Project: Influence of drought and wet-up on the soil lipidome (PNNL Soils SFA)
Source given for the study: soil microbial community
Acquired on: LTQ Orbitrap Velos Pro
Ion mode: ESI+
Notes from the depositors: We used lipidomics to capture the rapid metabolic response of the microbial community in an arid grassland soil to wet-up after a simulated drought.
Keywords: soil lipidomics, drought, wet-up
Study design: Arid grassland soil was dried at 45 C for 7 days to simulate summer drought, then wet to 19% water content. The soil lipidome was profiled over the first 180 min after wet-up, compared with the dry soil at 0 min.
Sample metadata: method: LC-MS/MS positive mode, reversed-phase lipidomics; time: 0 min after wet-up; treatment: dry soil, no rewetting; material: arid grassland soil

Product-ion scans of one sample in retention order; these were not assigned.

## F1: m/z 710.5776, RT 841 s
strong (>30%): 692.5915
medium (5-30%): 516.5346 578.6061 674.5746 693.6324
weak (<5%): 513.3497 530.4895 548.6403 596.6824 675.6181

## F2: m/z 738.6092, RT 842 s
strong (>30%): 199.1801 245.1854 421.3780 449.3727
medium (5-30%): 132.1015 200.1640 227.1750 466.3991 467.3834 534.4614

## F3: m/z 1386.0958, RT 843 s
strong (>30%): 693.6226
medium (5-30%): 449.4825 580.5868 692.5100 1350.1794 1368.2151 1369.0463 1386.0787
weak (<5%): 665.6759 1301.8827

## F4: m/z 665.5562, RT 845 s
strong (>30%): 200.1639 421.3779
medium (5-30%): 154.1587 267.2426 313.2480 384.3253 449.3729 466.3989
weak (<5%): 199.1802 534.4620

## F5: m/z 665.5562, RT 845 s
strong (>30%): 466.4085 534.4411 647.5134
medium (5-30%): 200.0685 401.3380 449.3455 552.4681 580.5028 648.5630 665.5561

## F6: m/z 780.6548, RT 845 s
strong (>30%): 693.6009 762.6763
medium (5-30%): 722.6967 744.7762 763.6358
weak (<5%): 245.1092 351.1744 409.3811 726.6397 748.7153

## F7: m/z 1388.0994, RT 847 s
strong (>30%): 693.5790 694.6102 695.6178 1351.9994 1369.9493 1371.1970
medium (5-30%): 580.3779 581.5304 1335.1405 1364.9927

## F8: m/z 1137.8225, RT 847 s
strong (>30%): 718.4243 899.6861 1119.9017
medium (5-30%): 717.4243 898.6495 1101.8058 1105.9196 1120.8021
weak (<5%): 859.4954 1068.6191

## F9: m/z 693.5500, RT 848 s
strong (>30%): 580.4100
medium (5-30%): 245.1280 358.2220 449.3430 562.4349
weak (<5%): 227.0923 467.3698 665.5910 675.5715

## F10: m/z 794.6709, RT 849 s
strong (>30%): 776.6576 794.6785
medium (5-30%): 693.6796 748.6669 758.6429 762.6923
weak (<5%): 734.7171 736.6863 759.7109 777.6381

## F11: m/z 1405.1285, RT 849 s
strong (>30%): 1387.0319 1388.2238
medium (5-30%): 997.5955 1336.8138 1347.0476 1359.0516 1361.0474 1368.9113 1370.0942 1373.0865

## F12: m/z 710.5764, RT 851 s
strong (>30%): 692.6275
medium (5-30%): 516.6242 674.5230 693.7209 710.5855
weak (<5%): 654.4790 665.6752

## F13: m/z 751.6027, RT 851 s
strong (>30%): 693.5071 733.5245
medium (5-30%): 513.3235 706.5696 715.6070 734.6432
weak (<5%): 691.6635 694.6714 695.5543 718.7050

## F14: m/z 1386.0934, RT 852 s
strong (>30%): 693.6053
medium (5-30%): 449.3400 580.3429 692.9158 822.0919 1315.0358 1324.2312 1332.0189 1367.9445 1368.6578

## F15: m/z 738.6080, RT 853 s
strong (>30%): 199.1801 245.1854 421.3780 449.3726
medium (5-30%): 132.1015 200.1640 227.1750 466.3992 467.3838 578.5328

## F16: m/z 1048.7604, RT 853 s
strong (>30%): 132.1015 491.3832 609.3955
medium (5-30%): 201.1227 296.1951 314.2072 394.3680 576.4720 591.3855 604.4662

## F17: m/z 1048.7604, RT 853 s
strong (>30%): 609.4474 627.4482 1030.7970
medium (5-30%): 917.8229
weak (<5%): 558.4020 591.4454 645.5525 899.7995 1012.7834 1031.8282

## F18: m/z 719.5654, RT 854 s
strong (>30%): 606.5110
medium (5-30%): 245.1336 358.2658 475.3899 588.4623 605.8638 701.5684
weak (<5%): 493.4136 607.1562 691.5040

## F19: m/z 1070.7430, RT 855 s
strong (>30%): 643.3961 661.3878 675.4055 1052.7633
medium (5-30%): 592.4092 657.5114 905.7093
weak (<5%): 625.4413 887.8424 1053.8561

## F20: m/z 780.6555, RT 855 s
strong (>30%): 184.0730 500.3956 762.6281
medium (5-30%): 234.0535 245.1857 382.3299 439.0302 449.3731 495.0664 516.3925

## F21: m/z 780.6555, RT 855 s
strong (>30%): 693.6152 762.6758
medium (5-30%): 692.9572 744.8040 763.6511
weak (<5%): 409.4186 516.4576 639.6715 722.6220 748.7131

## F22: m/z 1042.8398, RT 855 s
strong (>30%): 1024.8221 1042.8333
medium (5-30%): 1010.8433 1025.8239
weak (<5%): 622.7180 654.8097 732.7443 764.4551 905.5533 1007.1643

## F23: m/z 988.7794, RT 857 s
strong (>30%): 988.7765
weak (<5%): 111.0438 143.0700

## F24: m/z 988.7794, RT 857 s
strong (>30%): 970.9009
medium (5-30%): 970.0386

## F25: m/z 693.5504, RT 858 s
strong (>30%): 580.4757
medium (5-30%): 245.1399 358.2605 449.4007 562.4581
weak (<5%): 227.1023 467.4790 594.5483 665.6172 675.6240

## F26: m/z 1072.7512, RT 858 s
strong (>30%): 132.1015 296.1947 479.3864 480.3869 565.4742 644.3844 668.5569
medium (5-30%): 279.1721 564.4670 645.3878

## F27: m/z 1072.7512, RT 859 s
strong (>30%): 644.4407 645.4387 661.4017 662.4539 663.4322 1054.7214
medium (5-30%): 593.4166 643.5073 676.5753 677.5768

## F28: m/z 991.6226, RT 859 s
strong (>30%): 513.3022 789.5388 902.6167 920.6096 963.6899 973.7828
medium (5-30%): 424.2144 642.4912 660.4576 807.6190

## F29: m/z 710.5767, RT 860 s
strong (>30%): 692.6414
medium (5-30%): 674.5490 691.8618 693.5182
weak (<5%): 516.5009

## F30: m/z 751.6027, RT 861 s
strong (>30%): 733.6282
medium (5-30%): 693.5748 706.6210 715.6218 719.6129 732.8282 734.5623
weak (<5%): 683.4772 707.6777 716.6996

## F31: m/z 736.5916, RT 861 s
strong (>30%): 380.3153 690.4705
medium (5-30%): 116.0700 184.0730 381.3179 439.3894 474.3784 498.3773 717.5433 718.5366

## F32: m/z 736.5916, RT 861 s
strong (>30%): 690.5476 717.7389 718.6136
medium (5-30%): 380.3258 381.3406 439.4393 498.4088 700.6507 701.6447 719.5956

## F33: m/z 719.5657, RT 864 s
strong (>30%): 606.4866
medium (5-30%): 245.1012 358.2304 475.3640 588.4183 605.8651 701.5595
weak (<5%): 227.0829 607.1014 691.5775

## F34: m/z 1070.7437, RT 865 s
strong (>30%): 643.4500 661.4069 1052.8346
medium (5-30%): 592.4324 647.4018 675.4236
weak (<5%): 625.5283 662.3008 905.7252 1034.7668

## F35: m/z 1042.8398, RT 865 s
strong (>30%): 1024.7843 1042.8351
medium (5-30%): 696.6634 828.7822 1006.9360 1014.7983 1025.8046
weak (<5%): 910.6776 974.9010 1011.8612

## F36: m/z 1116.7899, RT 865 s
strong (>30%): 1098.7906
medium (5-30%): 1047.6189 1048.7568 1070.9055 1072.8351 1080.7974 1084.8182 1099.8566
weak (<5%): 837.4348 1058.9471

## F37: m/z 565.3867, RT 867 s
strong (>30%): 277.1425 289.1428 291.1582 307.1529 373.2001 383.2209 409.2353 441.2622 497.3257 565.3818

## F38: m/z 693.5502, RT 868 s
strong (>30%): 580.5155
medium (5-30%): 245.1378 358.2481 449.3645 562.4533 579.8834 675.6205
weak (<5%): 227.1299 463.3931 674.8018

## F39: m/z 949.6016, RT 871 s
strong (>30%): 670.2977 671.3067 949.6013
medium (5-30%): 525.2488 597.2702 598.2771 627.3162 639.2802 875.5659
weak (<5%): 553.2793

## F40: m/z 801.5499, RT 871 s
strong (>30%): 184.0729
medium (5-30%): 185.0762 562.4304 563.4336 783.6575
weak (<5%): 124.9987 474.3771 475.3825 544.4191 545.4219

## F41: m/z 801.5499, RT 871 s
strong (>30%): 219.0874 783.6066
medium (5-30%): 183.9797 562.4510 563.4661 765.6819 784.6229
weak (<5%): 545.3179 743.5787 769.7621

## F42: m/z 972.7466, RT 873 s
strong (>30%): 972.7467
medium (5-30%): 971.7394
weak (<5%): 972.1577 972.2478 972.3409 972.4299 973.0756 973.1648

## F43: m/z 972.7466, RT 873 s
strong (>30%): 954.8929
medium (5-30%): 936.9322 954.1359 955.8500

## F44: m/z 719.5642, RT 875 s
strong (>30%): 606.4586 701.5881
medium (5-30%): 245.1458 358.2899 475.4263 588.5339 700.5986
weak (<5%): 607.2150 683.6077 691.7469

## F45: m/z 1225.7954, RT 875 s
strong (>30%): 826.5272 950.6595 1097.7438 1207.8770
medium (5-30%): 536.3594 690.5067 713.5034 837.5016 1189.9802 1193.9225

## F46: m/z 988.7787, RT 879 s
strong (>30%): 698.6921 699.6839
medium (5-30%): 970.9824
weak (<5%): 970.1499

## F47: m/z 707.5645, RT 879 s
strong (>30%): 594.4222
medium (5-30%): 245.1371 358.2241 463.3730 576.4882 688.7587 689.6005
weak (<5%): 481.3364 671.5519 679.5961

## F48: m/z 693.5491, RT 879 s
strong (>30%): 580.5334 675.6109
medium (5-30%): 245.1594 358.2879 449.3736 562.4639 594.4655 657.6246 674.7557
weak (<5%): 579.5079

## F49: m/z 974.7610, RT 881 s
strong (>30%): 974.7603
weak (<5%): 101.0593 129.0544

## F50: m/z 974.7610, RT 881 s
strong (>30%): 956.8853
medium (5-30%): 956.1049 957.9031

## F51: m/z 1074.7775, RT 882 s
strong (>30%): 654.6190
medium (5-30%): 622.5870 750.6299 768.6210 786.6315 942.7928 1038.8055 1042.7692 1056.8003
weak (<5%): 928.7172

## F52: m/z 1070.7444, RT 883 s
strong (>30%): 643.3963 661.4309
medium (5-30%): 592.4036 1052.8215
weak (<5%): 625.4738 905.8397

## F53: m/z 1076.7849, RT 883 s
strong (>30%): 654.7490 655.7045 656.6591 944.8337
medium (5-30%): 624.7678 752.7370 788.7522 1040.8850 1044.8362 1058.8690

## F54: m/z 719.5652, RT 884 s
strong (>30%): 606.5257 701.6179
medium (5-30%): 245.1622 358.2702 475.4011 588.5439 700.6944
weak (<5%): 227.1444 683.6372 702.5831

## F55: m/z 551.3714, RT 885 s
strong (>30%): 425.2794 483.3683 495.3229 533.4214
medium (5-30%): 347.2057 415.3033 427.2819 482.5208 515.5011 532.5312

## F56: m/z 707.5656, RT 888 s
strong (>30%): 594.4782
medium (5-30%): 245.1635 358.2585 463.4262 576.4869 689.6334
weak (<5%): 227.1525 679.5877

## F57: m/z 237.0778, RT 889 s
strong (>30%): 194.9023 219.1700
medium (5-30%): 109.1249 125.0413 145.0776 149.0861 175.2205 191.1113 201.2260 207.9832

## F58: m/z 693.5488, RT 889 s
strong (>30%): 435.3938 463.3882
medium (5-30%): 132.1016 185.1646 199.1802 227.1754 231.1701 350.3044 421.3777 449.3730

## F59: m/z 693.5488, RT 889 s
strong (>30%): 580.4445 594.4459 675.5706
medium (5-30%): 231.1047 344.2201 463.3994 562.4531 576.5386 665.5053 674.6600

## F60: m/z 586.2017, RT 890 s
strong (>30%): 237.0787 238.0794 239.0755
medium (5-30%): 240.0764 241.0717 313.0943
weak (<5%): 311.0971 312.0966 314.0955 315.0926
